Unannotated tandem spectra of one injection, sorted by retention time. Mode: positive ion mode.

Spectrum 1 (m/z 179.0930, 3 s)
(84.960 5.54),(98.984 7.59),(105.034 100.00),(111.968 44.38),(129.979 21.30),(137.964 5.08),(139.964 9.92),(155.975 23.30),(157.974 13.43),(174.985 35.74).

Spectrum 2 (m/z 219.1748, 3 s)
(84.960 9.41),(90.977 88.92),(172.954 29.37),(194.944 21.53),(195.944 67.14),(196.940 100.00),(197.940 8.99),(203.144 8.37),(214.951 17.21),(219.175 78.76).

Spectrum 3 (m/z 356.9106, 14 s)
(90.977 100.00),(220.935 56.79),(288.922 17.65).

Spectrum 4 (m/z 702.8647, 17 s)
(90.977 45.43),(158.964 52.44),(226.952 100.00),(294.938 4.47),(362.927 17.46),(430.913 5.20).

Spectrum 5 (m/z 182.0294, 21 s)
(72.937 8.37),(113.964 62.94),(116.966 11.68),(130.982 14.26),(131.974 31.45),(141.959 15.15),(144.998 11.58),(159.013 100.00),(159.969 19.32),(160.014 11.59).

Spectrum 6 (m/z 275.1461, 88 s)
(84.960 5.19),(211.927 4.52),(232.928 15.28),(234.953 25.78),(235.168 5.51),(248.941 14.32),(250.940 4.40),(252.917 7.93),(253.913 4.10),(275.146 100.00).

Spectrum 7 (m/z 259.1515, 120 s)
(154.941 2.89),(172.942 3.59),(172.954 3.36),(194.944 11.23),(217.960 13.21),(219.955 2.96),(235.949 2.88),(236.948 5.90),(248.941 3.25),(259.151 100.00).

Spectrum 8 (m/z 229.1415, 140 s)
(57.070 3.28),(64.943 2.64),(84.960 4.48),(93.070 3.21),(119.086 3.52),(147.117 3.99),(157.816 3.86),(164.984 4.00),(229.141 100.00).

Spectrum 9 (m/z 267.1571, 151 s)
(108.874 4.56),(158.105 4.86),(188.115 4.08),(204.931 5.56),(210.921 6.07),(220.906 26.42),(221.906 4.66),(246.148 6.22),(267.157 100.00).

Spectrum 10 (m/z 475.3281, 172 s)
(59.050 6.81),(89.060 15.10),(103.076 7.97),(133.085 7.53),(194.965 6.53),(213.899 7.67),(327.843 6.68),(339.401 6.75),(359.913 7.42),(475.325 100.00).

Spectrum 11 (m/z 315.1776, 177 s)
(163.073 100.00),(164.076 7.03),(177.089 15.14),(207.099 5.21),(209.115 5.80),(232.928 13.43),(239.125 14.31),(250.939 9.88).

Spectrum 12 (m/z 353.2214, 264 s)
(124.087 24.39),(148.087 17.18),(230.140 100.00),(231.144 16.82),(308.900 4.99).

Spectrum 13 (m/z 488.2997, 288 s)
(74.097 100.00),(75.100 5.01),(119.086 56.93),(120.089 7.48),(135.080 10.58).

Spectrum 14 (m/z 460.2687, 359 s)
(64.978 10.14),(119.086 100.00),(120.089 18.26),(135.081 29.22).

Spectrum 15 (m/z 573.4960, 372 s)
(64.978 20.62),(175.813 5.56),(351.263 5.77),(550.299 6.20),(573.495 100.00).

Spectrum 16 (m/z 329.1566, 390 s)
(64.978 3.07),(90.977 23.21),(124.087 30.30),(154.833 1.85),(165.114 20.72),(166.098 6.51),(207.125 38.87),(283.152 10.78),(284.156 2.05),(329.157 100.00).

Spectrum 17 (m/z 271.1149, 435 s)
(64.978 19.23),(100.076 15.42),(100.112 22.50),(135.003 47.68),(162.998 11.32),(184.889 11.40),(204.986 6.47),(227.176 29.74),(254.248 100.00),(271.115 81.64).

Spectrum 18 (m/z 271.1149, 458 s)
(64.978 15.97),(100.076 12.59),(100.112 11.49),(135.003 32.89),(162.998 6.28),(184.889 5.10),(227.175 31.79),(230.140 5.71),(254.248 100.00),(271.115 80.37).

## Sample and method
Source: Philinopsis speciosa
Mass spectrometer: Q Exactive
Preparation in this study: C18 reversed-phase UHPLC, Thermo Q Exactive, positive mode LC-MS/MS.
Method: C18 RP UHPLC, positive LC-MS/MS, Q Exactive
Title: Kulomo-related molecule 94NPD1
Keywords: kulomo, metabolite
Accession: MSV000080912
